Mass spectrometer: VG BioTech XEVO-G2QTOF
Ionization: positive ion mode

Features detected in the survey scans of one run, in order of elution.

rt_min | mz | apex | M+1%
0.79 | 406.852 | 3.4e2 | -
0.79 | 434.847 | 7.3e2 | -
0.79 | 602.770 | 6.6e2 | -
0.80 | 324.858 | 8.1e2 | -
0.80 | 574.740 | 4.6e2 | -
0.80 | 572.745 | 6.9e2 | -
0.80 | 826.634 | 3.8e2 | -
0.80 | 740.689 | 5.6e2 | -
0.80 | 658.715 | 5.5e2 | 20
0.80 | 323.867 | 5.1e2 | -
0.80 | 908.601 | 4.8e2 | 27
0.80 | 824.617 | 4.5e2 | -
0.80 | 223.025 | 4.1e2 | -
0.80 | 740.669 | 6.6e2 | -
0.80 | 658.702 | 4.6e2 | -
0.80 | 910.582 | 3.5e2 | -
0.80 | 992.556 | 4.3e2 | 38
0.80 | 742.689 | 4.3e2 | -
0.80 | 207.892 | 4.2e2 | -
0.81 | 207.883 | 3.9e2 | -
0.81 | 1188.459 | 3.6e2 | -
0.81 | 978.555 | 3.4e2 | -
0.81 | 1050.510 | 3.6e2 | -
0.81 | 294.842 | 1.1e3 | -
0.81 | 628.713 | 5.2e2 | -
0.81 | 963.540 | 9.3e2 | -
0.81 | 710.677 | 7.5e2 | -
0.81 | 1089.479 | 5.9e2 | -
0.81 | 1132.506 | 4.4e2 | -
0.81 | 1130.440 | 4.3e2 | -
0.81 | 1021.524 | 3.7e2 | -
0.82 | 1131.475 | 1.0e3 | -
0.82 | 922.553 | 7.1e2 | -
0.82 | 207.889 | 7.0e2 | -
0.82 | 1173.458 | 6.6e2 | -
0.82 | 1382.346 | 5.9e2 | 62
0.82 | 798.610 | 5.9e2 | -
0.82 | 1342.350 | 4.7e2 | -
0.82 | 1175.440 | 4.5e2 | -
0.82 | 376.813 | 5.4e2 | -
0.82 | 1134.455 | 4.6e2 | -
0.82 | 1004.511 | 4.2e2 | -
0.82 | 543.738 | 1.1e3 | -
0.82 | 1047.532 | 5.7e2 | -
0.82 | 1089.446 | 4.4e2 | -
0.82 | 189.161 | 3.9e2 | -
0.82 | 1468.355 | 3.7e2 | -
0.82 | 1173.410 | 3.7e2 | -
0.82 | 1006.503 | 1.0e3 | -
0.82 | 1215.401 | 7.2e2 | -
0.82 | 1088.494 | 5.2e2 | -
0.82 | 794.650 | 4.8e2 | -
0.82 | 882.549 | 3.7e2 | -
0.82 | 1216.926 | 3.6e2 | -
0.82 | 1384.337 | 1.0e3 | 50
0.82 | 1131.447 | 8.1e2 | -
0.82 | 1257.390 | 6.8e2 | -
0.82 | 796.595 | 6.5e2 | -
0.82 | 712.634 | 5.9e2 | -
0.82 | 1046.537 | 4.7e2 | -
0.82 | 1217.395 | 4.7e2 | -
0.82 | 923.569 | 4.6e2 | -
0.82 | 1299.355 | 3.8e2 | -
0.83 | 1468.321 | 8.1e2 | 41
0.83 | 1257.406 | 6.4e2 | 124
0.83 | 1301.405 | 5.8e2 | 66
0.83 | 1341.369 | 5.4e2 | 91
0.83 | 1172.447 | 4.4e2 | -
0.83 | 1301.350 | 3.9e2 | -
0.83 | 966.537 | 9.0e2 | -
0.83 | 1214.423 | 7.8e2 | 97
0.83 | 1384.364 | 7.3e2 | 50
0.83 | 1173.435 | 5.6e2 | -
0.83 | 1467.306 | 5.1e2 | -
0.83 | 1004.533 | 4.3e2 | -
0.83 | 1301.884 | 3.8e2 | 165
0.83 | 1174.442 | 1.0e3 | -
0.83 | 921.558 | 9.6e2 | 70
0.83 | 878.600 | 9.2e2 | -
0.83 | 1214.449 | 6.9e2 | -
0.83 | 1088.476 | 5.0e2 | -
0.83 | 545.727 | 4.9e2 | -
0.83 | 1175.472 | 4.2e2 | -
0.83 | 1298.366 | 4.0e2 | -
0.83 | 1134.441 | 3.8e2 | -
0.83 | 1134.490 | 3.5e2 | -
0.83 | 1046.515 | 1.0e3 | -
0.83 | 963.528 | 7.5e2 | -
0.83 | 1298.389 | 6.2e2 | 91
0.83 | 1386.339 | 5.2e2 | -
0.83 | 251.031 | 4.9e2 | -
0.83 | 630.693 | 4.4e2 | -
0.83 | 1174.946 | 3.7e2 | -
0.83 | 1300.383 | 1.0e3 | -
0.83 | 376.807 | 9.9e2 | -
0.83 | 210.883 | 6.4e2 | -
0.83 | 879.579 | 6.0e2 | -
0.83 | 1426.317 | 4.8e2 | 75
0.83 | 1299.416 | 4.0e2 | -
0.84 | 963.560 | 4.2e2 | -
0.84 | 1006.502 | 4.2e2 | -
0.84 | 837.593 | 3.5e2 | -
0.84 | 1298.409 | 3.4e2 | -
0.84 | 465.036 | 4.4e2 | -
0.84 | 211.085 | 1.1e3 | 13
0.84 | 331.874 | 7.3e2 | -
0.84 | 448.741 | 7.1e2 | -
0.84 | 465.052 | 3.6e2 | -
0.84 | 534.706 | 7.5e2 | -
0.84 | 465.043 | 6.3e2 | -
0.84 | 450.731 | 4.1e2 | -
0.85 | 534.700 | 9.4e2 | -
0.85 | 165.968 | 5.6e2 | -
0.85 | 251.036 | 3.8e2 | -
0.85 | 247.914 | 1.1e3 | -
0.85 | 181.962 | 9.9e2 | -
0.85 | 158.083 | 5.1e2 | -
0.85 | 222.986 | 3.9e2 | -
0.85 | 296.068 | 9.1e2 | -
0.85 | 209.957 | 8.3e2 | -
0.85 | 198.054 | 6.7e2 | -
0.85 | 335.861 | 4.9e2 | -
0.85 | 261.926 | 6.8e2 | -
0.85 | 214.848 | 5.4e2 | -
0.85 | 261.936 | 3.7e2 | -
0.85 | 114.893 | 9.9e2 | -
0.85 | 125.060 | 5.9e2 | -
0.85 | 291.976 | 4.6e2 | -
0.86 | 161.101 | 8.3e2 | 16
0.86 | 410.987 | 7.7e2 | -
0.86 | 158.079 | 4.2e2 | -
0.86 | 140.070 | 3.4e2 | -
0.86 | 116.034 | 5.6e2 | -
0.86 | 397.862 | 4.2e2 | -
0.86 | 223.973 | 1.0e3 | -
0.86 | 147.076 | 5.9e2 | -
0.86 | 335.083 | 5.7e2 | -
0.86 | 336.953 | 5.1e2 | -
0.86 | 286.142 | 6.6e2 | -
0.86 | 203.051 | 4.1e2 | -
0.86 | 174.128 | 3.4e2 | -
0.86 | 186.015 | 5.1e2 | -
0.87 | 184.074 | 7.2e2 | -
0.87 | 310.827 | 3.8e2 | -
0.87 | 250.044 | 3.5e2 | -
0.87 | 131.056 | 4.9e2 | -
0.87 | 186.018 | 4.3e2 | -
0.87 | 254.025 | 3.4e2 | -
0.87 | 279.048 | 9.7e2 | -
0.87 | 490.184 | 3.8e2 | -
0.87 | 294.001 | 6.1e2 | -
0.87 | 98.059 | 4.2e2 | -
0.88 | 116.070 | 6.2e2 | -
0.88 | 286.138 | 4.8e2 | -
0.88 | 343.122 | 4.6e2 | -
0.88 | 81.034 | 8.7e2 | -
0.88 | 204.089 | 3.8e2 | -
0.88 | 357.027 | 6.8e2 | -
0.88 | 131.034 | 3.8e2 | -
0.88 | 305.155 | 3.5e2 | -
0.88 | 157.050 | 9.9e2 | -
0.88 | 221.027 | 9.1e2 | -
0.88 | 184.072 | 5.9e2 | -
0.88 | 134.080 | 5.5e2 | -
0.88 | 243.025 | 5.2e2 | -
0.88 | 98.061 | 4.7e2 | -
0.89 | 134.082 | 7.8e2 | -
0.89 | 143.083 | 4.3e2 | -
0.89 | 383.079 | 4.3e2 | -
0.89 | 325.121 | 8.3e2 | -
0.89 | 174.891 | 3.8e2 | -
0.89 | 115.039 | 6.9e2 | -
0.89 | 279.048 | 6.5e2 | -
0.89 | 248.057 | 3.4e2 | -
0.90 | 382.080 | 3.7e2 | -
0.90 | 543.132 | 3.6e2 | -
0.90 | 394.114 | 3.5e2 | -
0.90 | 457.125 | 4.5e2 | -
0.90 | 251.034 | 4.1e2 | -
0.90 | 414.055 | 4.8e2 | -
0.91 | 456.117 | 8.0e2 | -
0.91 | 564.223 | 7.5e2 | -
0.91 | 203.055 | 4.0e2 | -
0.91 | 255.108 | 7.8e2 | -
0.91 | 294.004 | 1.0e3 | -
0.91 | 332.968 | 5.0e2 | -
0.92 | 298.992 | 5.2e2 | -
0.92 | 325.107 | 5.2e2 | -
0.92 | 233.984 | 3.9e2 | -
0.92 | 324.024 | 5.3e2 | -
0.92 | 353.085 | 8.3e2 | -
0.92 | 215.970 | 4.2e2 | -
0.92 | 291.045 | 4.0e2 | -
0.92 | 429.928 | 5.8e2 | -
0.92 | 293.061 | 5.3e2 | -
0.92 | 265.013 | 4.2e2 | -
0.92 | 181.072 | 3.5e2 | -
0.92 | 591.986 | 3.5e2 | -
0.93 | 228.056 | 3.6e2 | -
0.93 | 175.059 | 6.5e2 | -
